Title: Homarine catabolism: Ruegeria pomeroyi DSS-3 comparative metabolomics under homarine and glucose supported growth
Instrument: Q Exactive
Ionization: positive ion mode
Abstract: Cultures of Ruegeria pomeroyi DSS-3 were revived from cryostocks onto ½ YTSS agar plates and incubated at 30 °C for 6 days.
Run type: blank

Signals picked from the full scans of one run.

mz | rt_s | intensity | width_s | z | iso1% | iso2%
882.485 | 855 | 2.3e4 | 13 | - | - | -
148.112 | 855 | 2.2e4 | 9 | - | - | -
231.994 | 855 | 2.0e4 | 11 | - | - | -
61.068 | 855 | 1.8e4 | 6 | - | - | -
60.067 | 856 | 4.5e4 | 57 | - | - | -
203.998 | 856 | 2.8e4 | 13 | - | - | -
152.107 | 856 | 2.0e4 | 26 | - | - | -
880.987 | 856 | 1.7e4 | 7 | - | - | -
250.988 | 857 | 5.6e4 | 43 | - | - | -
278.012 | 857 | 2.4e4 | 19 | - | - | -
223.005 | 857 | 2.0e4 | 11 | - | - | -
229.199 | 858 | 3.9e4 | 544 | - | - | -
154.086 | 860 | 1.8e4 | 68 | - | - | -
130.050 | 861 | 1.7e4 | 49 | - | - | -
826.467 | 862 | 2.0e4 | 6 | - | - | -
717.908 | 864 | 2.2e4 | 5 | - | - | -
585.875 | 864 | 2.1e4 | 8 | - | - | -
700.869 | 865 | 2.3e4 | 7 | - | - | -
215.081 | 866 | 1.5e5 | 9 | - | - | -
470.881 | 866 | 6.4e4 | 7 | 1 | 17 | 25
487.921 | 866 | 2.5e4 | 7 | - | - | -
602.914 | 866 | 2.3e4 | 7 | - | - | -
176.962 | 866 | 2.2e4 | 15 | - | - | -
353.055 | 866 | 1.9e4 | 14 | - | - | -
396.914 | 867 | 6.2e4 | 10 | 1 | 21 | 29
475.837 | 867 | 3.0e4 | 11 | - | - | -
486.858 | 867 | 2.8e4 | 7 | - | - | -
372.926 | 867 | 2.7e4 | 8 | - | - | -
257.932 | 868 | 7.1e4 | 12 | - | - | -
322.947 | 868 | 7.1e4 | 15 | 1 | 21 | -
401.869 | 868 | 3.4e4 | 14 | - | - | -
240.906 | 868 | 2.1e4 | 12 | - | - | -
262.888 | 869 | 1.6e5 | 18 | - | - | -
190.107 | 869 | 1.1e5 | 115 | 1 | 11 | -
141.000 | 869 | 6.9e4 | 9 | - | - | -
412.891 | 869 | 3.2e4 | 10 | - | - | -
417.846 | 869 | 2.7e4 | 9 | - | - | -
281.920 | 869 | 2.7e4 | 9 | - | - | -
297.898 | 869 | 2.5e4 | 8 | - | - | -
377.882 | 869 | 1.8e4 | 11 | - | - | -
98.985 | 869 | 1.6e4 | 48 | - | - | -
278.862 | 870 | 6.2e4 | 16 | - | - | -
220.916 | 870 | 4.0e4 | 22 | - | - | -
303.902 | 870 | 3.5e4 | 18 | - | - | -
270.148 | 870 | 3.4e4 | 10 | - | - | -
244.191 | 870 | 2.5e4 | 76 | - | - | -
398.811 | 870 | 1.8e4 | 18 | - | - | -
338.924 | 871 | 4.2e4 | 19 | - | - | -
148.060 | 871 | 2.0e4 | 17 | - | - | -
224.979 | 872 | 1.5e5 | 66 | - | - | -
382.837 | 872 | 3.9e4 | 12 | - | - | -
284.870 | 872 | 2.4e4 | 27 | - | - | -
340.865 | 872 | 1.8e4 | 18 | - | - | -
183.965 | 873 | 1.0e5 | 31 | - | - | -
123.100 | 873 | 1.0e5 | 380 | - | - | -
105.074 | 873 | 3.7e4 | 140 | - | - | -
226.976 | 873 | 2.6e4 | 41 | - | - | -
158.913 | 874 | 4.7e4 | 24 | - | - | -
180.894 | 875 | 5.1e4 | 63 | - | - | -
325.884 | 875 | 2.7e4 | 24 | - | - | -
423.851 | 875 | 2.1e4 | 12 | - | - | -
344.928 | 875 | 2.0e4 | 25 | - | - | -
266.006 | 876 | 2.9e4 | 30 | - | - | -
379.899 | 876 | 2.7e4 | 22 | - | - | -
319.878 | 876 | 1.8e4 | 25 | - | - | -
204.913 | 877 | 2.7e4 | 29 | - | - | -
106.053 | 877 | 2.4e4 | 38 | - | - | -
141.000 | 878 | 7.0e4 | 30 | - | - | -
240.957 | 880 | 5.5e4 | 45 | - | - | -
239.923 | 880 | 4.0e4 | 42 | - | - | -
225.980 | 881 | 2.2e4 | 39 | - | - | -
164.921 | 882 | 1.7e5 | 64 | - | - | -
242.990 | 882 | 2.9e4 | 25 | - | - | -
281.983 | 882 | 2.7e4 | 35 | - | - | -
222.911 | 883 | 4.1e4 | 76 | - | - | -
299.981 | 883 | 1.9e4 | 32 | - | - | -
282.970 | 885 | 3.2e4 | 30 | 1 | 27 | -
223.945 | 886 | 8.6e4 | 71 | - | - | -
90.056 | 886 | 1.9e4 | 35 | - | - | -
298.947 | 887 | 2.7e4 | 52 | - | - | -
281.936 | 889 | 1.8e4 | 36 | - | - | -
111.069 | 890 | 2.1e4 | 20 | - | - | -
92.071 | 891 | 1.8e4 | 37 | - | - | -
234.077 | 892 | 5.0e4 | 151 | - | - | -
143.048 | 893 | 4.0e4 | 34 | - | - | -
156.991 | 895 | 3.2e4 | 3 | - | - | -
142.086 | 897 | 1.6e4 | 12 | - | - | -
128.107 | 899 | 1.8e4 | 33 | - | - | -
75.056 | 903 | 1.1e5 | 15 | - | - | -
75.100 | 905 | 1.4e5 | 12 | - | - | -
108.058 | 906 | 1.7e4 | 25 | - | - | -
84.912 | 907 | 1.8e4 | 77 | - | - | -
61.049 | 908 | 8.7e4 | 97 | - | - | -
218.936 | 908 | 1.8e4 | 60 | - | - | -
117.066 | 908 | 1.8e4 | 44 | - | - | -
152.082 | 908 | 1.7e4 | 35 | - | - | -
63.064 | 909 | 2.7e4 | 99 | - | - | -
146.093 | 909 | 2.5e4 | 38 | - | - | -
360.180 | 913 | 1.6e4 | 20 | - | - | -
61.068 | 914 | 1.7e4 | 67 | - | - | -
164.126 | 916 | 8.7e4 | 88 | - | - | -
277.098 | 916 | 1.7e4 | 66 | - | - | -
149.112 | 919 | 5.0e4 | 79 | - | - | -
166.136 | 920 | 1.1e5 | 84 | - | - | -
316.188 | 920 | 2.8e4 | 138 | - | - | -
234.918 | 920 | 2.0e4 | 159 | - | - | -
124.041 | 921 | 1.7e5 | 52 | - | - | -
94.046 | 921 | 1.3e5 | 51 | - | - | -
268.893 | 921 | 1.9e4 | 33 | - | - | -
134.093 | 922 | 2.9e4 | 57 | - | - | -
156.138 | 922 | 1.8e4 | 18 | - | - | -
218.212 | 922 | 1.6e4 | 152 | - | - | -
224.100 | 922 | 1.6e4 | 113 | - | - | -
261.121 | 923 | 2.2e4 | 92 | - | - | -
193.159 | 925 | 2.0e4 | 76 | - | - | -
183.078 | 926 | 1.9e4 | 65 | - | - | -
256.227 | 926 | 1.9e4 | 25 | - | - | -
166.139 | 926 | 3.6e4 | 76 | - | - | -
94.546 | 928 | 2.5e4 | 12 | - | - | -
72.045 | 928 | 1.6e4 | 14 | - | - | -
141.000 | 929 | 8.0e4 | 32 | - | - | -
280.984 | 929 | 2.0e4 | 138 | - | - | -
87.092 | 930 | 3.9e4 | 5 | - | - | -
75.094 | 930 | 3.3e4 | 31 | - | - | -
136.062 | 933 | 3.4e4 | 98 | - | - | -
198.009 | 933 | 1.7e4 | 46 | - | - | -
105.045 | 934 | 2.7e4 | 75 | - | - | -
259.950 | 937 | 1.6e4 | 44 | - | - | -
74.061 | 939 | 7.9e4 | 26 | - | - | -
367.094 | 939 | 2.9e4 | 109 | - | - | -
217.950 | 939 | 2.5e4 | 16 | - | - | -
164.930 | 942 | 3.2e4 | 169 | - | - | -
127.050 | 943 | 1.7e4 | 26 | - | - | -
203.007 | 945 | 4.2e4 | 248 | - | - | -
142.948 | 947 | 3.8e4 | 185 | - | - | -
244.033 | 947 | 1.7e4 | 4 | - | - | -
150.103 | 947 | 1.6e4 | 6 | - | - | -
141.000 | 948 | 7.8e4 | 15 | - | - | -
75.056 | 949 | 1.3e5 | 75 | - | - | -
220.925 | 956 | 2.8e4 | 113 | - | - | -
64.017 | 958 | 1.9e5 | 90 | - | - | -
281.936 | 958 | 1.6e4 | 27 | - | - | -
222.921 | 959 | 1.6e4 | 65 | - | - | -
245.025 | 959 | 1.7e4 | 9 | - | - | -
183.102 | 960 | 1.7e4 | 20 | - | - | -
336.326 | 961 | 1.8e4 | 76 | - | - | -
198.950 | 962 | 2.6e4 | 106 | - | - | -
278.995 | 966 | 3.0e4 | 112 | - | - | -
140.959 | 971 | 2.1e4 | 72 | - | - | -
258.916 | 972 | 1.9e4 | 146 | - | - | -
160.901 | 972 | 1.7e4 | 97 | - | - | -
64.017 | 974 | 1.9e5 | 51 | - | - | -
72.081 | 974 | 1.1e5 | 21 | - | - | -
105.043 | 974 | 6.1e4 | 38 | - | - | -
107.061 | 974 | 2.8e4 | 5 | - | - | -
86.097 | 974 | 2.4e4 | 8 | - | - | -
259.148 | 974 | 1.7e4 | 84 | - | - | -
112.062 | 975 | 6.8e4 | 16 | - | - | -
70.066 | 975 | 6.5e4 | 22 | - | - | -
120.056 | 975 | 2.8e4 | 10 | - | - | -
223.955 | 975 | 2.7e4 | 116 | - | - | -
152.082 | 975 | 1.8e4 | 39 | - | - | -
150.103 | 976 | 1.8e4 | 51 | - | - | -
96.056 | 977 | 3.3e4 | 14 | - | - | -
226.053 | 977 | 2.0e4 | 15 | - | - | -
167.107 | 977 | 2.0e4 | 20 | - | - | -
97.051 | 977 | 1.7e4 | 14 | - | - | -
100.076 | 979 | 1.2e5 | 395 | 1 | 10 | -
212.074 | 979 | 4.2e4 | 30 | - | - | -
216.095 | 979 | 1.7e4 | 34 | - | - | -
95.050 | 981 | 3.8e4 | 115 | - | - | -
252.046 | 981 | 2.7e4 | 93 | - | - | -
131.118 | 981 | 1.9e4 | 91 | - | - | -
117.066 | 981 | 1.7e4 | 51 | - | - | -
300.976 | 982 | 3.8e4 | 227 | - | - | -
141.000 | 983 | 7.8e4 | 57 | - | - | -
236.072 | 983 | 2.8e4 | 87 | - | - | -
136.946 | 983 | 2.1e4 | 47 | - | - | -
250.178 | 983 | 1.7e4 | 28 | - | - | -
202.918 | 988 | 2.8e4 | 21 | - | - | -
242.999 | 988 | 1.9e4 | 33 | - | - | -
144.927 | 989 | 1.1e5 | 217 | - | - | -
277.098 | 989 | 2.3e4 | 25 | - | - | -
278.903 | 989 | 2.2e4 | 148 | - | - | -
298.909 | 990 | 2.0e4 | 70 | - | - | -
318.112 | 994 | 2.5e4 | 33 | - | - | -
78.956 | 994 | 3.9e4 | 231 | - | - | -
108.058 | 995 | 1.7e4 | 33 | - | - | -
93.045 | 996 | 2.1e4 | 35 | - | - | -
94.046 | 1001 | 1.4e5 | 121 | - | - | -
135.102 | 1001 | 1.8e4 | 14 | - | - | -
143.048 | 1004 | 5.1e4 | 114 | - | - | -
89.035 | 1004 | 1.9e4 | 37 | - | - | -
119.084 | 1005 | 1.7e4 | 63 | - | - | -
104.107 | 1008 | 1.8e5 | 64 | - | - | -
141.000 | 1011 | 7.3e4 | 19 | - | - | -
168.946 | 1012 | 2.9e4 | 138 | - | - | -
111.069 | 1013 | 9.7e4 | 229 | - | - | -
178.058 | 1013 | 1.7e4 | 205 | - | - | -
201.973 | 1013 | 2.1e4 | 74 | - | - | -
